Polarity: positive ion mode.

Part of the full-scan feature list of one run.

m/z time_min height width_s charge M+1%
100.957 13.94 7.8e0 4 - -
608.616 13.94 1.4e1 6 - -
244.887 13.94 1.3e1 5 - -
780.553 13.94 1.1e1 3 - -
454.437 13.94 1.1e1 4 - -
574.521 13.94 8.1e0 4 - -
184.985 13.95 6.5e1 4 - -
578.557 13.95 1.3e1 6 - -
592.570 13.95 1.1e1 7 - -
291.892 13.95 9.1e0 4 - -
157.083 13.96 2.1e1 7 - -
153.979 13.96 7.3e0 6 - -
178.988 13.98 1.2e1 3 - -
524.521 13.98 1.1e1 5 - -
560.502 13.98 9.1e0 6 - -
512.502 13.98 8.1e0 6 - -
223.991 13.99 3.8e1 6 - -
284.911 13.99 2.2e1 4 - -
128.952 13.99 1.8e1 2 - -
142.990 14.00 2.9e1 8 - -
566.559 14.00 1.3e1 6 - -
101.505 14.00 1.3e1 5 - -
113.013 14.00 3.7e1 29 - -
158.956 14.00 2.0e1 6 - -
154.969 14.00 2.0e1 8 - -
137.965 14.00 1.9e1 9 - -
143.069 14.00 1.1e1 5 - -
141.955 14.03 3.1e1 5 - -
101.008 14.03 1.4e1 14 - -
636.634 14.03 1.0e1 4 - -
112.516 14.04 4.0e1 54 - -
113.963 14.04 2.4e1 17 - -
578.552 14.04 1.1e1 4 - -
186.974 14.05 4.0e1 6 - -
595.582 14.05 9.1e0 3 - -
195.996 14.05 8.1e0 5 - -
510.489 14.05 1.2e1 5 - -
449.360 14.05 1.1e1 5 - -
183.957 14.06 9.5e0 4 - -
157.079 14.07 2.1e1 3 - -
485.109 14.08 2.5e1 3 - -
110.017 14.08 1.9e1 4 - -
478.427 14.08 1.5e1 5 - -
620.633 14.08 1.0e1 5 - -
140.992 14.09 4.2e1 4 - -
157.081 14.09 2.5e1 7 - -
100.011 14.09 2.4e1 23 - -
154.966 14.09 2.1e1 6 - -
594.583 14.09 1.6e1 6 - -
548.516 14.09 1.4e1 7 - -
125.971 14.09 1.0e1 5 - -
291.888 14.09 8.1e0 7 - -
355.278 14.10 1.9e1 5 - -
606.574 14.10 1.4e1 4 - -
101.508 14.10 1.4e1 13 - -
286.900 14.11 9.1e0 7 - -
464.422 14.11 1.3e1 5 - -
100.954 14.11 1.1e1 15 - -
399.306 14.12 1.8e1 6 - -
554.556 14.12 1.0e1 4 - -
108.020 14.12 9.6e0 4 - -
581.597 14.12 8.1e0 4 - -
182.962 14.13 6.3e1 57 - -
115.965 14.13 2.8e1 5 - -
506.445 14.13 8.1e0 4 - -
562.552 14.14 1.7e1 5 - -
327.219 14.14 1.0e1 5 - -
572.530 14.14 8.1e0 5 - -
110.018 14.15 2.3e1 15 - -
302.904 14.15 9.1e0 5 - -
606.591 14.16 1.6e1 7 - -
604.575 14.16 1.5e1 6 - -
138.974 14.16 1.3e1 4 - -
468.451 14.16 1.1e1 4 - -
245.883 14.16 2.3e1 6 - -
506.470 14.17 1.2e1 7 - -
504.453 14.17 1.1e1 3 - -
698.644 14.17 9.1e0 4 - -
443.328 14.18 1.8e1 6 - -
552.542 14.18 1.5e1 3 - -
570.454 14.18 1.4e1 4 - -
560.517 14.18 1.3e1 6 - -
582.586 14.18 1.2e1 7 - -
795.526 14.18 1.2e1 3 - -
476.420 14.18 1.2e1 9 - -
686.663 14.18 9.1e0 4 - -
507.472 14.18 8.1e0 3 - -
564.543 14.19 1.7e1 8 - -
143.067 14.19 1.0e1 4 - -
467.432 14.19 9.1e0 3 - -
438.394 14.20 1.1e1 8 - -
113.513 14.20 7.1e0 5 - -
154.966 14.21 1.7e1 4 - -
115.962 14.22 3.3e1 7 - -
141.956 14.22 2.3e1 3 - -
508.475 14.22 1.6e1 3 - -
286.898 14.22 1.4e1 2 - -
660.651 14.22 1.2e1 5 - -
440.423 14.22 1.2e1 4 - -
663.462 14.23 1.5e1 5 - -
